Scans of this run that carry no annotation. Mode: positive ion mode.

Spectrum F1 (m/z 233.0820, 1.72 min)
mz,intensity
114.0555,100
86.0616,50
73.0277,30
134.0914,26
132.0718,23
56.0529,20
98.0633,18
102.0552,18
187.0860,17
74.0610,16
149.0312,16
170.0638,15
190.0894,15
174.0909,13
135.0949,12
130.0615,11
127.0804,10
135.0333,10
132.0488,10
176.0667,10
70.0657,9
173.0824,9
55.0158,9
103.0567,9
179.0946,9
158.0582,8
160.1053,8
146.1030,8

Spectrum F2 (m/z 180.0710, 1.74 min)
mz,intensity
134.0972,100
151.0631,40
106.0660,20
121.0896,18
135.1109,17
151.0710,15
135.1018,11
121.0964,9
136.1097,9
107.0716,7
77.0409,7
119.0774,7
146.0947,7
138.1100,6
120.0811,6
162.0907,6
136.1215,6
81.0543,6
135.0275,5
122.0993,5
108.0821,4
80.0478,4
104.0466,4
137.0848,4
164.0758,4
79.0574,4
82.0657,4
133.0902,3

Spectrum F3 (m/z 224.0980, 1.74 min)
mz,intensity
122.0985,100
178.0754,17
178.1152,13
162.0552,10
206.1260,10
145.0851,9
160.1109,9
121.0946,9
167.0916,9
123.1008,8
148.0920,8
161.1162,8
162.0904,7
136.0790,7
136.1080,7
164.1091,6
108.0819,6
111.0865,6
149.0781,6
206.0808,6
123.0818,6
152.0651,6
134.0681,6
84.0444,5
135.0314,5
188.1069,5
189.1092,5
153.1057,5

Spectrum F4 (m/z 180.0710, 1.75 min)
mz,intensity
134.0971,100
151.0648,36
135.1041,14
121.0916,12
152.0681,10
137.0881,8
162.0959,7
106.0659,7
107.0727,6
120.0776,6
94.0634,6
110.0394,6
119.0711,5
79.0582,5
91.0616,5
122.0951,5
122.1013,5
146.1019,4
106.0598,4
111.0495,4
135.1154,4
83.0296,3
163.0972,3
122.0416,3
136.1085,3
121.0844,3
83.0600,2
162.1310,2

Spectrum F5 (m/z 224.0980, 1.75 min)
mz,intensity
122.0976,100
122.1076,15
178.0785,12
135.1032,12
165.0859,11
178.0652,11
187.1110,10
123.0952,8
160.1199,8
160.1116,8
123.0801,8
123.1045,8
134.0965,7
123.0871,7
106.0675,7
107.0825,7
180.1023,6
135.0326,5
142.9221,5
164.1115,5
123.0405,5
161.1240,5
163.0983,5
135.0260,5
131.0102,5
162.0875,5
160.0722,5
191.1066,5

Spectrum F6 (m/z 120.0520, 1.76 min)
mz,intensity
77.0392,100
103.0545,68
91.0545,34
102.0481,8
104.0574,5
118.0656,5
92.0573,2

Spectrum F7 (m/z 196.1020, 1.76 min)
mz,intensity
121.0912,100
124.0767,35
122.0904,24
107.0771,20
123.1049,16
145.0944,16
150.0941,14
122.1021,14
108.0797,14
110.0988,14
152.1100,11
178.0155,11
95.0852,10
196.1047,10
160.1121,9
81.0466,9
123.1139,9
108.0867,9
145.0869,8
133.0754,8
134.0944,7
81.0593,7
150.0854,6
106.0658,6
123.0893,6
109.0747,6
178.1238,6
151.1004,6

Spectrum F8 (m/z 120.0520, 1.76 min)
mz,intensity
77.0391,100
103.0549,79
91.0544,39
102.0480,7
104.0582,6
118.0672,4
78.0462,3
93.0674,3
92.0594,2

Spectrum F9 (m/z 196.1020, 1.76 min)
mz,intensity
121.0898,100
124.0778,22
120.0828,19
134.1045,18
110.0980,16
196.1006,16
150.0901,15
151.1023,14
158.0973,13
136.1071,12
122.0928,12
151.1098,12
145.0876,12
178.1301,10
160.1163,10
137.1068,9
123.0670,9
144.0801,8
122.1012,8
134.0942,7
150.0543,7
178.0834,7
81.0613,7
194.1028,6
124.0658,6
160.1059,6
120.0639,6
134.0790,6

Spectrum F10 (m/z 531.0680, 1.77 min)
mz,intensity
122.0255,100
273.0089,79
272.9979,54
122.0349,52
231.0545,33
232.0445,29
384.0316,29
151.9863,28
231.0442,23
404.1119,20
188.0427,18
468.0479,17
216.1008,15
251.9896,15
402.0549,15
168.1370,14
130.0472,13
179.1288,13
314.1096,12
188.0318,12
130.0542,11
384.0432,11
148.0604,11
254.9892,11
283.0598,11
267.1478,10
274.0051,10
382.1228,10

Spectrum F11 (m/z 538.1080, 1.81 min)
mz,intensity
306.0604,100
334.0544,58
231.0438,56
289.0301,18
181.0594,15
307.0550,15
335.0583,12
409.0782,12
308.0899,12
168.0875,9
320.0383,7
340.0641,7
307.0709,7
132.0020,7
228.1044,7
317.0285,7
130.0485,6
278.1335,6
211.0277,6
406.1370,6
260.1463,6
521.1987,6
350.0711,5
246.0369,5
406.1986,5
263.0255,5
279.1437,5
285.0958,5

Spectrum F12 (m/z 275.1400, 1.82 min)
mz,intensity
99.0821,100
142.0983,93
243.1451,62
142.0878,25
160.0701,22
169.0937,21
231.1225,21
110.0712,19
142.1096,16
120.0676,15
156.1271,14
84.0449,14
116.0858,14
227.1246,13
136.0786,13
136.0438,12
171.0090,12
174.1226,12
233.1701,12
137.0453,11
107.0568,10
240.1311,10
203.1055,10
231.1772,10
124.0869,10
135.1028,10
218.0642,10
83.0601,9

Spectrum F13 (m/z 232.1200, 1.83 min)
mz,intensity
134.0964,100
214.1453,87
114.0549,63
132.0667,57
146.0657,37
102.0566,37
72.0475,29
132.0602,28
124.1188,24
108.0902,22
158.0647,22
187.0875,19
214.1618,19
83.0833,19
86.0594,19
114.0640,18
215.1437,16
172.0952,16
159.0942,15
186.0703,15
204.1546,14
146.0554,14
83.0906,13
98.0992,12
202.1183,12
144.0827,11
104.1110,11
101.0230,11

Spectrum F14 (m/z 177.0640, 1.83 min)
mz,intensity
121.0915,100
145.0899,41
134.0954,31
135.1007,29
144.0829,24
145.0575,21
72.0482,13
117.0550,13
76.0516,12
79.0532,11
104.0524,11
91.0546,10
120.0793,10
145.0786,10
90.0318,9
72.9397,9
95.0062,8
95.0471,8
148.1144,8
160.1167,8
93.8559,7
135.0875,7
148.0790,7
81.0702,7
94.0625,7
132.0838,7
74.0270,7
131.0718,7

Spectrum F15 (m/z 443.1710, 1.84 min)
mz,intensity
281.1524,100
96.0483,29
145.0592,28
103.0588,26
253.0197,23
159.0881,22
316.0594,20
338.1510,20
304.1201,19
120.0810,18
170.0611,18
202.2339,18
241.1139,17
383.1669,17
278.0798,16
397.1933,16
148.0724,14
185.0204,14
205.0750,13
112.1134,12
167.1524,12
400.2140,12
170.0844,12
165.0967,12
198.0813,12
115.0502,11
139.0621,11
159.1048,11

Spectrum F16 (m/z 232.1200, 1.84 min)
mz,intensity
214.1463,100
134.0980,80
114.0564,60
132.0672,36
130.0663,33
120.0521,22
173.0813,13
186.0687,13
158.0592,12
84.0430,12
71.0518,11
117.0670,11
133.9201,11
104.1114,9
169.0753,9
109.0661,8
72.0480,8
158.0685,8
147.0834,8
202.0785,7
72.0439,7
115.0675,7
169.0208,7
83.0887,7
121.0932,7
133.0668,7
215.1472,7
146.0999,7

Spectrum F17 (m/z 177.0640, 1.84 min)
mz,intensity
121.0880,100
134.0997,46
145.0872,45
121.0946,33
160.1130,31
145.0939,25
115.0588,24
135.1088,23
135.1005,20
135.0343,17
93.0642,17
110.0464,14
137.0806,14
133.1062,13
132.0809,13
117.9433,12
76.0524,11
145.0756,10
89.9412,9
147.0968,9
116.0519,9
147.0621,9
106.0750,8
122.0979,8
131.0724,8
148.0639,8
144.0790,8
158.0958,8

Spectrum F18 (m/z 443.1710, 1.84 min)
mz,intensity
281.1497,100
338.9987,40
397.2023,34
281.1601,30
200.0836,26
129.1049,26
213.0868,23
282.1452,23
184.1098,22
317.1338,22
118.0832,20
255.0826,20
294.1565,19
285.0260,17
269.1317,17
295.0721,17
350.1547,17
239.1574,16
396.0706,15
191.0905,15
324.1906,15
240.0985,14
134.0693,14
361.0713,14
427.1442,13
108.0557,12
299.1708,12
409.1887,12

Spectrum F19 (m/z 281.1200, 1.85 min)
mz,intensity
134.0606,100
235.1447,99
176.0725,18
236.1481,10
133.0665,9
107.0493,9
148.0760,7
147.0452,6
105.0700,4
135.0642,4
120.0830,3
60.0814,2

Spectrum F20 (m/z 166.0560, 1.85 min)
mz,intensity
103.0545,100
120.0807,91
77.0391,16
93.0698,9
91.0554,8
104.0572,5
79.0544,4
121.0814,4
102.0478,3
121.0890,3
118.0668,2

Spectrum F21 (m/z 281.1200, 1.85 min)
mz,intensity
134.0604,100
235.1440,90
236.1484,11
176.0718,11
107.0498,10
133.0659,7
148.0762,6
147.0460,6
135.0605,4
105.0712,3
60.0816,3
120.0797,2

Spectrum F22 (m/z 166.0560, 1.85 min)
mz,intensity
103.0545,100
120.0812,97
77.0399,17
91.0542,9
93.0698,8
121.0850,6
104.0583,4
79.0546,3
118.0670,2

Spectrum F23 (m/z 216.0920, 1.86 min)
mz,intensity
139.0775,100
74.0241,49
144.0819,34
139.0861,25
83.0841,21
97.0662,18
81.0772,17
76.0534,16
134.0573,16
88.0403,11
91.0629,11
116.0384,10
116.0696,10
70.0367,9
86.0621,9
115.0585,9
70.0675,9
104.1095,9
175.0137,9
116.0301,9
88.0458,7
119.9047,7
143.0738,7
156.9802,7
115.0533,7
111.0498,7
132.0832,7
141.0589,7

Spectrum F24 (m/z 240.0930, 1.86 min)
mz,intensity
138.0925,100
180.1017,21
123.0889,14
123.0763,13
154.1227,11
222.1219,10
166.0900,10
137.0747,9
148.0742,9
139.0901,9
96.0868,9
111.0603,8
164.1084,8
149.1022,8
96.0580,8
226.1489,8
109.0726,7
95.0818,7
134.1265,7
85.0255,7
222.1130,7
158.0926,7
109.0633,6
137.0939,6
107.0959,6
124.0444,6
124.0839,5
154.0415,5

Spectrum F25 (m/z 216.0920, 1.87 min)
mz,intensity
139.0775,100
144.0826,65
83.0851,42
74.0219,29
105.0795,20
74.0283,19
88.0392,18
83.9934,17
117.0643,17
97.0706,16
116.0304,16
124.9953,15
158.0852,14
116.0406,14
158.0959,12
121.0676,11
183.0987,11
148.1187,10
130.0473,10
68.0528,10
115.0552,10
141.0939,9
175.0125,9
117.0753,8
61.0026,8
189.1119,8
98.0969,8
110.0633,8

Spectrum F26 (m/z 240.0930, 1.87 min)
mz,intensity
138.0885,100
138.0969,55
180.0993,30
176.1171,26
140.0800,23
223.1519,21
181.1051,19
172.1069,17
109.0821,17
107.0810,17
135.0733,16
135.1004,15
142.0905,15
137.0835,14
180.1087,14
194.1118,14
81.0778,14
139.0983,13
120.0794,13
103.0358,13
166.0932,13
87.0495,12
133.0750,12
131.0740,11
149.1063,11
194.1255,10
103.0529,10
161.0902,10

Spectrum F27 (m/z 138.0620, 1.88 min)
mz,intensity
94.0654,100
95.0731,59
108.0813,22
96.0813,14
77.0391,13
91.0544,12
80.0503,11
123.0685,10
93.0678,10
110.0953,8
120.0818,7
122.0593,6
109.0901,6
110.1015,5
81.0558,5
79.0545,4
104.0490,3
67.0550,3
93.0763,3
81.0613,2
105.0591,2

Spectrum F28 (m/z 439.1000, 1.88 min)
mz,intensity
375.1247,100
375.1369,33
376.1357,25
218.1268,10
296.1559,8
218.1113,7
396.1474,7
307.0620,7
160.0145,7
235.1096,7
260.1080,7
386.1661,6
188.0774,5
297.1428,5
166.0693,5
423.1768,5
326.1069,5
266.1400,5
268.0129,5
265.1306,5
177.1336,4
220.1274,4
263.1390,4
221.1414,4
209.1335,4
421.2019,4
171.0683,4
263.1128,4

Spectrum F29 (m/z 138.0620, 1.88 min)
mz,intensity
94.0659,100
95.0735,60
108.0810,26
96.0803,16
91.0556,13
110.0976,13
77.0402,12
123.0690,10
80.0507,10
93.0706,8
122.0614,7
136.0781,5
79.0554,4
120.0839,4
93.0600,4
109.0884,3
81.0573,3
67.0548,3
104.0494,3
109.0948,2
109.0828,2

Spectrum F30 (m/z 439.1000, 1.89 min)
mz,intensity
375.1298,100
376.1398,22
179.0741,12
178.1277,10
227.0836,9
235.1204,9
228.0937,8
258.1161,8
377.2331,8
421.1699,8
351.0968,8
270.1224,7
376.1168,7
138.0492,6
80.0529,6
361.1654,6
221.9267,6
227.1064,6
72.0426,5
198.0189,5
251.0436,5
176.0438,5
217.0229,5
248.1765,5
421.2504,5
193.0798,5
310.0897,5
330.0955,5

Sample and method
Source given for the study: cover crops
Preparation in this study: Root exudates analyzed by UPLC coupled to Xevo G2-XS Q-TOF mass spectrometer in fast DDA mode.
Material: root exudate
Project: CoverCrop RootExudates LCMS/MS DDA
